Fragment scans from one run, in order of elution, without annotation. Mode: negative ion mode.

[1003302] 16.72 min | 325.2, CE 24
{"ions": [[325.2, 100], [183.0, 49], [184.0, 20], [243.0, 13], [307.0, 9], [305.0, 8], [241.0, 7], [306.0, 6], [197.0, 5], [229.0, 5], [267.0, 4], [265.0, 4], [247.0, 4], [217.0, 4]]}

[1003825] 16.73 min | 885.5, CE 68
{"ions": [[283.3, 100], [241.0, 57], [303.2, 35], [153.0, 34], [284.3, 23], [305.2, 14], [259.0, 10], [259.2, 8], [223.0, 8], [103.0, 7], [249.7, 5], [305.2, 4], [478.0, 4], [439.0, 4]]}

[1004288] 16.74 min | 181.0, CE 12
{"ions": [[181.0, 100], [117.0, 85], [139.9, 14], [114.0, 14], [139.0, 11], [105.0, 10], [165.9, 10], [141.0, 8], [131.0, 8], [145.9, 7], [155.0, 7], [150.9, 7], [166.9, 7], [115.0, 5]]}

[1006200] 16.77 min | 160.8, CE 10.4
{"ions": [[160.8, 100], [143.0, 96], [143.9, 93], [101.9, 57], [118.0, 34], [129.2, 23], [126.9, 20], [118.6, 13], [116.9, 13], [117.0, 7]]}

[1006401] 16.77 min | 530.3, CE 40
{"ions": [[255.2, 100], [256.2, 19], [224.1, 9], [168.0, 5]]}

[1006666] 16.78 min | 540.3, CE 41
{"ions": [[255.2, 100], [256.2, 21], [224.1, 8], [153.0, 6], [168.0, 3], [224.0, 3]]}

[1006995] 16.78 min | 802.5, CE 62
{"ions": [[279.2, 100], [255.2, 73], [281.2, 39], [280.2, 32], [168.0, 21], [256.2, 12], [282.2, 11], [281.2, 9], [224.1, 9], [255.2, 7], [103.0, 6], [153.0, 5], [239.2, 4], [307.3, 4]]}

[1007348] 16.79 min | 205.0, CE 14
{"ions": [[125.9, 100], [117.0, 72], [205.0, 58], [127.9, 48], [167.0, 38], [162.9, 29], [148.0, 28], [160.8, 27], [126.9, 18], [128.9, 17], [159.0, 14], [163.0, 13], [125.9, 12], [143.0, 11]]}

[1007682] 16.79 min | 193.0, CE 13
{"ions": [[160.8, 100], [158.8, 10]]}

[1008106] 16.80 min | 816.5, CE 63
{"ions": [[255.2, 100], [279.2, 86], [168.0, 59], [303.2, 36], [305.2, 28], [281.2, 17], [256.2, 17], [283.3, 13], [224.1, 11], [280.2, 7], [304.2, 6], [307.3, 5], [255.2, 5], [427.0, 4]]}

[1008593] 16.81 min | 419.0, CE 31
{"ions": [[379.0, 100], [279.0, 73], [229.0, 47], [267.0, 46], [419.0, 37], [317.0, 37], [295.0, 36], [267.0, 36], [353.0, 35], [341.0, 34], [339.0, 32], [293.0, 32], [207.0, 30], [155.0, 27]]}

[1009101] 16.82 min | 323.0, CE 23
{"ions": [[183.0, 100], [305.0, 26], [179.0, 17], [217.0, 15], [140.5, 14], [184.0, 14], [143.0, 13], [255.0, 12], [241.0, 12], [285.0, 11], [149.1, 11], [133.0, 10], [307.0, 10], [257.0, 9]]}

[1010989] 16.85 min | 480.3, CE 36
{"ions": [[255.2, 100], [256.2, 20], [224.1, 11], [168.0, 7], [256.2, 3]]}

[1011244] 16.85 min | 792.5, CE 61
{"ions": [[279.2, 100], [255.2, 60], [280.2, 29], [281.2, 26], [168.0, 16], [256.2, 10], [224.1, 6], [282.2, 3]]}

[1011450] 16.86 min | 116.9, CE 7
{"ions": [[116.9, 100], [100.9, 41], [117.2, 1]]}

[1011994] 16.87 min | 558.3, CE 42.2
{"ions": [[283.3, 100], [284.3, 23], [281.2, 11], [224.1, 8], [168.0, 8], [284.2, 4], [242.1, 4]]}

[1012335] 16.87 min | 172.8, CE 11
{"ions": [[172.8, 100], [116.9, 70], [131.0, 62], [141.9, 60], [136.9, 31], [105.0, 23], [155.0, 21], [100.9, 14], [173.0, 14], [101.9, 12], [117.9, 8], [128.9, 7], [141.2, 5]]}

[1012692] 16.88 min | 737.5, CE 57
{"ions": [[168.0, 100], [169.0, 4], [687.5, 4]]}

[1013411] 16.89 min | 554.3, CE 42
{"ions": [[279.2, 100], [281.2, 67], [283.3, 54], [280.2, 26], [224.1, 20], [282.2, 12], [153.0, 9], [168.0, 8], [242.1, 5]]}

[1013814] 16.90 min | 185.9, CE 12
{"ions": [[143.9, 100], [141.9, 67], [149.9, 30], [185.9, 23], [170.9, 21], [150.9, 20], [143.9, 19], [151.9, 17], [117.0, 16], [148.9, 10], [169.9, 10], [167.0, 9], [145.9, 7], [169.9, 7]]}

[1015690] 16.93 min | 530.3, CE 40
{"ions": [[255.2, 100], [256.2, 19], [224.1, 7], [153.0, 4]]}

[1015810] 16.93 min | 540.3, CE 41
{"ions": [[255.2, 100], [256.2, 16], [224.1, 6]]}

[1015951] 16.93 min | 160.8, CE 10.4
{"ions": [[160.8, 100], [116.9, 22], [161.0, 17], [118.9, 15], [129.9, 15], [160.8, 14], [119.0, 14], [161.0, 13], [160.9, 10], [117.9, 8], [143.8, 5], [145.9, 3]]}

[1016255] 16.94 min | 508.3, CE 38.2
{"ions": [[283.3, 100], [284.3, 17], [168.0, 7], [224.1, 7], [242.1, 7], [284.2, 7], [282.2, 5], [381.0, 4], [153.0, 3], [113.0, 3]]}

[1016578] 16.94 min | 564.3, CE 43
{"ions": [[279.2, 100], [281.2, 64], [283.3, 28], [224.1, 21], [280.2, 16], [282.2, 15], [168.0, 12], [153.0, 10], [280.2, 8], [224.0, 4], [242.1, 3]]}

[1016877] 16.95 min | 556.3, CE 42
{"ions": [[283.3, 100], [281.2, 59], [224.1, 20], [279.2, 20], [284.3, 18], [282.2, 16], [168.0, 7], [280.2, 7], [153.0, 5], [242.1, 4]]}

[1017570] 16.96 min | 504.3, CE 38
{"ions": [[279.2, 100], [281.2, 63], [283.3, 46], [280.2, 34], [224.1, 21], [282.2, 18], [168.0, 12], [153.0, 8], [242.1, 6], [227.2, 4], [194.1, 4], [120.7, 4]]}

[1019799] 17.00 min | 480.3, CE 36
{"ions": [[255.2, 100], [256.2, 21], [168.0, 8], [153.0, 4], [124.5, 4], [224.1, 4]]}

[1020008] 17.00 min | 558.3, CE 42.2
{"ions": [[283.3, 100], [281.2, 18], [284.3, 17], [224.1, 13], [168.0, 8], [281.2, 5], [282.2, 4]]}

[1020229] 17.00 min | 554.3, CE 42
{"ions": [[279.2, 100], [281.2, 42], [283.3, 29], [280.2, 24], [224.1, 15], [168.0, 12], [282.2, 9], [153.0, 8], [242.1, 5], [283.2, 4]]}

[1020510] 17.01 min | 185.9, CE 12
{"ions": [[141.9, 100], [143.9, 78], [149.9, 61], [151.9, 43], [168.8, 30], [169.9, 29], [185.9, 28], [131.0, 24], [118.0, 23], [125.9, 21], [117.0, 19], [170.9, 17], [150.9, 17], [144.9, 15]]}

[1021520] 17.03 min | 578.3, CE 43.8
{"ions": [[303.2, 100], [305.2, 77], [224.1, 50], [168.0, 45], [306.2, 33], [135.0, 20], [304.2, 19], [153.0, 15], [304.2, 14], [307.3, 14], [242.1, 12], [259.2, 10], [323.0, 10], [273.0, 10]]}

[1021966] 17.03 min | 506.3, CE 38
{"ions": [[283.3, 100], [281.2, 70], [284.3, 22], [282.2, 12], [224.1, 11], [168.0, 5], [153.0, 3], [280.2, 3]]}

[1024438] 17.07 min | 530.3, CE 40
{"ions": [[255.2, 100], [256.2, 17], [224.1, 6], [168.0, 6], [153.0, 4]]}

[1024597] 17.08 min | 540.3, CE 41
{"ions": [[255.2, 100], [256.2, 17], [224.1, 14], [168.0, 4], [242.1, 4]]}

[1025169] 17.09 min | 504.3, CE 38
{"ions": [[279.2, 100], [281.2, 53], [280.2, 26], [283.3, 25], [279.2, 23], [224.1, 17], [168.0, 13], [225.1, 10], [282.2, 9], [281.2, 9], [242.1, 7], [242.1, 7], [191.0, 6], [282.2, 5]]}

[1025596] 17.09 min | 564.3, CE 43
{"ions": [[279.2, 100], [281.2, 42], [280.2, 37], [224.1, 33], [282.2, 17], [283.3, 16], [153.0, 13], [168.0, 9], [242.1, 8], [200.0, 5], [168.0, 5], [244.1, 4], [145.0, 4], [299.0, 4]]}

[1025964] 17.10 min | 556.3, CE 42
{"ions": [[281.2, 100], [283.3, 98], [279.2, 43], [224.1, 31], [282.2, 24], [280.2, 14], [284.3, 12], [279.2, 9], [224.0, 8], [153.0, 7], [168.0, 6], [281.2, 4], [242.0, 4], [280.2, 4]]}

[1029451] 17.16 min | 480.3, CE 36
{"ions": [[255.2, 100], [256.2, 18], [224.1, 12], [168.0, 7], [153.0, 5], [225.1, 3], [242.0, 3], [369.0, 3]]}

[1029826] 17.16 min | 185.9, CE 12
{"ions": [[143.9, 100], [149.9, 45], [141.9, 38], [167.9, 16], [114.9, 16], [168.9, 11], [151.9, 10], [147.9, 10], [168.9, 10], [148.9, 9], [142.9, 8], [136.9, 6], [143.9, 6], [185.9, 6]]}

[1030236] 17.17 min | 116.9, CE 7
{"ions": [[116.9, 100], [101.9, 30], [100.9, 19], [117.1, 2]]}

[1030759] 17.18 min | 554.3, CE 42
{"ions": [[279.2, 100], [281.2, 42], [280.2, 15], [224.1, 10], [153.0, 8], [283.3, 8], [282.2, 6], [280.2, 4], [224.0, 3]]}

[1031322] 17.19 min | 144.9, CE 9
{"ions": [[144.9, 100], [101.0, 34], [105.0, 34], [104.9, 24], [101.9, 21]]}

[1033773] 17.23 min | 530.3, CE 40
{"ions": [[255.2, 100], [256.2, 16], [224.1, 15], [153.0, 5], [168.0, 5], [257.2, 3]]}

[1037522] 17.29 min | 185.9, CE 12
{"ions": [[143.9, 100], [149.9, 48], [141.9, 45], [141.0, 27], [151.9, 23], [140.9, 19], [117.0, 19], [121.0, 16], [150.0, 16], [139.9, 16], [151.0, 16], [123.0, 14], [159.0, 13], [150.9, 11]]}

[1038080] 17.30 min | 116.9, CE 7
{"ions": [[116.9, 100], [100.9, 29], [116.9, 26], [101.9, 24], [117.0, 11], [100.4, 2]]}

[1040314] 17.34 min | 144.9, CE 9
{"ions": [[144.9, 100], [101.0, 34], [101.1, 34], [109.0, 32], [101.0, 25], [144.9, 13]]}

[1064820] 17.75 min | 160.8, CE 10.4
{"ions": [[160.8, 100], [160.8, 44], [119.0, 30], [160.9, 18], [121.0, 11], [118.9, 10], [160.9, 6]]}

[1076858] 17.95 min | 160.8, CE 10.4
{"ions": [[160.8, 100], [160.8, 14], [116.9, 11], [120.9, 10], [118.6, 2]]}

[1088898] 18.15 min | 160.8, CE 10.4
{"ions": [[160.8, 100], [160.8, 29], [120.9, 13], [143.0, 13], [118.9, 11], [118.9, 11], [145.9, 4]]}

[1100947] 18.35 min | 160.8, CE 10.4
{"ions": [[160.8, 100], [160.8, 64], [118.0, 38], [120.0, 27], [131.0, 26], [120.9, 25], [142.9, 16], [119.1, 9], [118.9, 4]]}

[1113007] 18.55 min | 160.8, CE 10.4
{"ions": [[160.8, 100], [132.9, 14]]}

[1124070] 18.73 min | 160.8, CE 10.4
{"ions": [[160.8, 100], [118.0, 20], [160.8, 18], [143.9, 8], [125.9, 7], [119.9, 7], [120.9, 6], [143.0, 6], [134.9, 6]]}

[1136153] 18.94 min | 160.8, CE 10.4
{"ions": [[160.8, 100], [119.0, 17], [120.0, 15], [101.0, 12], [143.9, 5], [118.0, 3], [119.0, 1]]}

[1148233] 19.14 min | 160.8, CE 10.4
{"ions": [[160.8, 100], [118.9, 28], [160.9, 25], [118.0, 24], [161.0, 14], [116.9, 13]]}

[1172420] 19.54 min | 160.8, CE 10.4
{"ions": [[160.8, 100], [160.8, 98], [160.9, 25], [161.1, 6], [145.9, 6]]}

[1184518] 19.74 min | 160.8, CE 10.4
{"ions": [[160.8, 100], [120.9, 21], [143.9, 21], [140.9, 17], [125.9, 10]]}

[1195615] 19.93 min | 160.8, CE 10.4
{"ions": [[160.8, 100], [118.0, 47], [117.0, 23]]}

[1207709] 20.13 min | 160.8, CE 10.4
{"ions": [[160.8, 100], [160.9, 12], [143.9, 6], [118.0, 4], [116.9, 3]]}

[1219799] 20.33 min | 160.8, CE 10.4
{"ions": [[160.8, 100], [160.8, 31], [116.9, 10], [113.6, 10], [160.8, 3], [116.9, 3], [115.0, 2]]}

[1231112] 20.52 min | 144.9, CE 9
{"ions": [[144.9, 100], [101.0, 50], [144.8, 37], [102.0, 23], [103.0, 19], [102.9, 13], [144.9, 8]]}

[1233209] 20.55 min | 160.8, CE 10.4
{"ions": [[160.8, 100], [118.0, 19], [100.2, 14], [160.9, 13], [145.9, 8], [143.8, 8], [115.4, 2]]}

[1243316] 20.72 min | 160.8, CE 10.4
{"ions": [[160.8, 100], [160.8, 39], [125.9, 22], [118.0, 14], [143.9, 7]]}

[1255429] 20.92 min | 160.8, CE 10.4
{"ions": [[160.8, 100], [160.8, 24], [118.0, 10]]}

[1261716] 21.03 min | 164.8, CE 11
{"ions": [[164.8, 100], [164.8, 44], [122.9, 36], [120.9, 33], [148.9, 29], [123.0, 27], [147.0, 25], [121.9, 20], [129.9, 16], [132.8, 15], [147.9, 11], [110.1, 4]]}

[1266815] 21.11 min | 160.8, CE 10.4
{"ions": [[160.8, 100], [160.8, 32], [118.0, 22], [107.0, 15], [160.8, 9], [117.0, 9], [160.9, 5]]}

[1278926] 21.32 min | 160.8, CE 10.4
{"ions": [[160.8, 100], [118.0, 9], [161.0, 8], [129.5, 2]]}

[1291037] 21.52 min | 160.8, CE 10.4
{"ions": [[160.8, 100], [116.9, 16], [108.0, 14], [116.9, 13], [160.8, 7], [149.4, 3]]}

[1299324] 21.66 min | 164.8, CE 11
{"ions": [[164.8, 100], [164.8, 71], [122.9, 67], [115.0, 33], [117.0, 24], [147.9, 22], [120.9, 18], [138.0, 16], [120.9, 14], [138.9, 8], [117.0, 5]]}

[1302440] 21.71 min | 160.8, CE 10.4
{"ions": [[160.8, 100], [160.8, 11], [147.9, 6], [129.9, 5], [143.9, 4], [118.9, 4]]}

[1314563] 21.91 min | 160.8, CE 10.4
{"ions": [[160.8, 100], [112.9, 6]]}

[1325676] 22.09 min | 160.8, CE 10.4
{"ions": [[160.8, 100], [118.0, 20], [114.9, 17], [143.0, 15], [160.8, 11], [158.1, 9], [103.0, 4]]}

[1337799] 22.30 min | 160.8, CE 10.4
{"ions": [[160.8, 100], [160.8, 51], [161.1, 3], [160.9, 2], [114.7, 2]]}

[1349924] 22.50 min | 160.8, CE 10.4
{"ions": [[160.8, 100], [143.0, 33], [160.9, 10]]}

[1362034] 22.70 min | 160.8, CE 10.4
{"ions": [[160.8, 100], [116.9, 47], [160.8, 47]]}

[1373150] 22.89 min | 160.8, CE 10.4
{"ions": [[160.8, 100], [116.9, 11], [116.9, 11], [120.9, 11], [127.9, 9]]}

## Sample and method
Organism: Homo sapiens
Mass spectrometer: Agilent 6550 QTOF
Method: RPLC negative mode
Material: follicular fluid
Sample: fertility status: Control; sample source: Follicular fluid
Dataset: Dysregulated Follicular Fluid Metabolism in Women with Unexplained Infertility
